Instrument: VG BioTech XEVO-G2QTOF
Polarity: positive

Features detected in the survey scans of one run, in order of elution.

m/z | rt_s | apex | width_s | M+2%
328.116 | 57 | 3.2e2 | 1 | -
585.104 | 57 | 2.8e2 | 1 | -
323.074 | 57 | 2.8e2 | 2 | -
244.095 | 57 | 5.0e2 | 1 | -
515.968 | 57 | 3.6e2 | 1 | -
127.040 | 58 | 6.0e2 | 3 | -
478.012 | 58 | 6.0e2 | 0 | -
345.086 | 58 | 4.2e2 | 1 | -
313.121 | 58 | 4.1e2 | 1 | -
554.152 | 58 | 2.8e2 | 1 | -
671.071 | 58 | 4.6e2 | 1 | -
458.184 | 58 | 3.4e2 | 2 | -
197.045 | 58 | 6.0e2 | 1 | -
134.059 | 58 | 3.2e2 | 1 | -
393.108 | 58 | 3.0e2 | 1 | -
279.053 | 58 | 2.6e2 | 1 | -
473.165 | 58 | 6.2e2 | 1 | -
584.126 | 58 | 4.0e2 | 2 | -
795.154 | 58 | 3.2e2 | 1 | -
554.126 | 58 | 3.2e2 | 1 | -
482.111 | 58 | 4.7e2 | 1 | -
145.051 | 58 | 3.8e2 | 1 | -
591.074 | 58 | 3.0e2 | 1 | -
571.090 | 58 | 2.7e2 | 1 | -
256.085 | 58 | 6.0e2 | 1 | -
131.035 | 58 | 5.2e2 | 1 | -
129.018 | 58 | 4.7e2 | 2 | -
157.013 | 58 | 4.3e2 | 2 | -
584.118 | 58 | 3.5e2 | 1 | -
504.164 | 58 | 3.3e2 | 2 | -
382.096 | 58 | 3.0e2 | 1 | -
163.059 | 58 | 2.7e2 | 1 | -
128.053 | 58 | 6.1e2 | 1 | -
461.996 | 58 | 4.2e2 | 2 | -
130.032 | 58 | 3.8e2 | 1 | -
325.115 | 58 | 2.7e2 | 3 | -
325.072 | 58 | 2.6e2 | 1 | -
118.033 | 58 | 5.9e2 | 1 | -
473.157 | 58 | 5.5e2 | 1 | -
256.080 | 58 | 5.2e2 | 1 | -
276.004 | 58 | 4.9e2 | 2 | -
383.091 | 58 | 4.0e2 | 1 | -
795.147 | 58 | 3.9e2 | 1 | -
591.115 | 58 | 3.8e2 | 2 | -
554.170 | 58 | 3.5e2 | 1 | -
327.123 | 59 | 5.8e2 | 2 | -
124.039 | 59 | 3.8e2 | 2 | -
203.156 | 59 | 3.4e2 | 2 | -
261.042 | 59 | 5.4e2 | 3 | -
132.048 | 59 | 5.3e2 | 2 | -
302.136 | 59 | 5.2e2 | 2 | -
189.039 | 59 | 4.0e2 | 2 | -
913.047 | 59 | 3.3e2 | 1 | -
539.132 | 59 | 4.8e2 | 1 | -
833.095 | 59 | 3.3e2 | 1 | 37
325.077 | 59 | 6.1e2 | 1 | -
261.035 | 59 | 4.6e2 | 1 | -
342.131 | 59 | 4.5e2 | 1 | -
133.059 | 59 | 4.3e2 | 2 | -
235.019 | 59 | 4.0e2 | 1 | -
129.036 | 59 | 2.7e2 | 1 | -
325.111 | 59 | 4.0e2 | 0 | -
115.038 | 59 | 3.4e2 | 2 | -
348.068 | 59 | 3.2e2 | 2 | -
174.077 | 59 | 2.6e2 | 2 | -
348.072 | 59 | 4.5e2 | 3 | -
392.119 | 59 | 4.3e2 | 1 | -
515.962 | 59 | 3.6e2 | 2 | -
462.008 | 59 | 2.6e2 | 1 | -
323.078 | 59 | 2.6e2 | 1 | -
145.049 | 59 | 4.0e2 | 2 | -
555.136 | 59 | 3.8e2 | 1 | -
913.057 | 59 | 3.3e2 | 1 | -
258.117 | 59 | 2.7e2 | 1 | -
795.166 | 59 | 2.7e2 | 1 | -
263.090 | 59 | 5.6e2 | 3 | -
276.000 | 59 | 3.4e2 | 1 | -
383.076 | 59 | 4.1e2 | 3 | -
129.057 | 59 | 3.8e2 | 2 | -
132.050 | 59 | 3.5e2 | 1 | -
129.039 | 59 | 3.3e2 | 1 | -
585.124 | 59 | 2.7e2 | 1 | -
337.088 | 60 | 5.3e2 | 2 | -
407.115 | 60 | 3.0e2 | 1 | -
250.016 | 60 | 4.6e2 | 1 | -
313.139 | 60 | 3.9e2 | 1 | -
461.987 | 60 | 2.8e2 | 1 | -
313.146 | 60 | 2.7e2 | 2 | -
460.202 | 60 | 2.7e2 | 1 | -
323.073 | 60 | 2.9e2 | 1 | -
360.094 | 60 | 5.7e2 | 1 | -
133.051 | 60 | 2.8e2 | 0 | -
104.108 | 60 | 5.5e2 | 1 | -
256.084 | 60 | 4.4e2 | 1 | -
244.090 | 61 | 3.1e2 | 1 | -
664.119 | 61 | 2.9e2 | 1 | -
198.060 | 61 | 5.6e2 | 2 | -
337.094 | 61 | 2.9e2 | 1 | -
312.137 | 61 | 3.8e2 | 1 | -
745.143 | 61 | 3.4e2 | 3 | -
